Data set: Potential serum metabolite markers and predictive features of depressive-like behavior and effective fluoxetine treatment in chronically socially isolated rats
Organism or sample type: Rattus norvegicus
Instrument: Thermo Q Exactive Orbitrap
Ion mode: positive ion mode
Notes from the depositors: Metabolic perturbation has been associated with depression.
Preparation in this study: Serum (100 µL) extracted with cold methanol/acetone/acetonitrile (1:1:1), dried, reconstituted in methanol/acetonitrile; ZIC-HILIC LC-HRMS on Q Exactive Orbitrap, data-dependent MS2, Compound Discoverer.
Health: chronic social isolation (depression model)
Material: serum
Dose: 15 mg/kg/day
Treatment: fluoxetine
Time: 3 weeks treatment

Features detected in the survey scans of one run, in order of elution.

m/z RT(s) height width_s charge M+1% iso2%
134.0810 432 2.4e5 13 - - -
330.2267 432 2.1e5 13 - - -
440.3362 432 1.6e5 17 - - -
87.0914 432 1.6e5 13 - - -
100.1118 432 1.2e5 27 - - -
861.5446 432 1.0e5 20 - - -
732.5867 432 7.1e4 20 - - -
760.6175 432 6.3e4 17 1 49 -
126.0660 432 4.2e4 27 - - -
83.0357 432 2.5e4 34 - - -
202.1434 435 3.6e5 17 - - -
416.3362 435 3.6e5 13 - - -
386.2890 435 3.6e5 13 - - -
354.2266 435 3.1e5 13 - - -
292.1570 435 2.1e5 13 - - -
772.5818 435 2.1e5 13 - - -
465.2042 435 1.6e5 17 - - -
883.5309 435 1.6e5 20 1 53 -
345.2738 435 1.3e5 13 - - -
412.3050 435 1.2e5 13 - - -
192.0686 435 1.2e5 13 - - -
294.0997 435 1.1e5 13 - - -
146.1173 435 9.2e4 20 - - -
833.5131 435 8.3e4 20 - - -
168.1380 435 8.1e4 20 - - -
165.1019 435 4.7e4 17 - - -
816.5346 435 4.4e4 13 - - -
153.9931 435 3.8e4 50 - - -
99.0803 438 4.9e5 10 - - -
154.0608 438 2.1e5 13 - - -
318.1242 438 1.7e5 17 - - -
284.3304 438 1.6e5 80 - - -
83.0520 438 1.6e5 37 - - -
228.1954 438 8.9e4 70 - - -
83.0450 438 5.8e4 44 - - -
167.1176 438 5.2e4 17 - - -
112.0178 438 3.7e4 60 - - -
199.1802 438 3.3e4 123 - - -
280.1537 442 1.5e6 13 1 16 -
245.1854 442 9.5e5 13 1 12 -
396.1102 442 3.8e5 13 - - -
388.3049 442 3.0e5 10 - - -
128.1067 442 2.2e5 30 - - -
328.2110 442 2.1e5 13 - - -
170.0809 442 1.3e5 27 - - -
299.1384 442 1.3e5 20 - - -
70.0652 442 1.2e5 73 - - -
493.0934 442 8.0e4 13 - - -
137.9982 442 5.5e4 56 - - -
103.9551 442 5.3e4 202 - - -
227.0837 442 3.6e4 47 - - -
136.1119 442 3.4e4 54 - - -
110.0199 445 9.1e5 40 - - -
174.1122 445 8.7e5 17 1 7 -
364.1380 445 4.0e5 13 - - -
88.0755 445 3.5e5 66 - - -
224.0948 445 2.9e5 10 - - -
186.1485 445 2.9e5 13 - - -
166.0530 445 2.7e5 10 - - -
124.0755 445 8.4e4 30 - - -
213.9824 445 6.6e4 23 - - -
288.1799 445 5.8e4 17 - - -
79.0415 445 5.5e4 199 - - -
238.1113 445 4.8e4 40 - - -
238.1084 445 4.2e4 26 - - -
135.0914 445 4.0e4 23 - - -
140.1067 445 3.3e4 23 - - -
189.0801 445 3.0e4 26 - - -
360.2735 448 2.6e5 13 - - -
316.2111 448 2.0e5 13 - - -
413.1399 448 1.7e5 13 - - -
126.0218 448 1.3e5 20 - - -
111.0201 448 9.7e4 63 - - -
80.0495 448 8.5e4 130 - - -
71.0484 448 6.7e4 17 - - -
224.1276 448 5.9e4 30 - - -
240.1055 448 5.2e4 40 - - -
195.1126 448 4.8e4 33 - - -
120.0806 452 7.0e5 33 - - -
812.5413 452 5.3e5 13 1 41 -
233.1518 452 5.2e5 13 - - -
118.1224 452 4.9e5 26 - - -
173.0806 452 4.7e5 13 - - -
420.0404 452 4.3e5 16 - - -
431.0961 452 4.2e5 10 - - -
85.0281 452 4.0e5 13 - - -
138.9950 452 3.9e5 50 - - -
144.1017 452 3.8e5 20 - - -
99.0915 452 3.2e5 13 - - -
83.0648 452 2.7e5 23 - - -
83.0683 452 2.3e5 26 - - -
134.1172 452 2.3e5 13 - - -
122.0962 452 2.1e5 143 - - -
195.1225 452 2.0e5 63 - - -
181.9879 452 1.7e5 33 - - -
127.0864 452 1.2e5 30 - - -
125.0707 452 1.2e5 50 - - -
174.1485 452 1.0e5 13 - - -
154.0860 452 9.5e4 30 - - -
109.0222 452 8.1e4 80 - - -
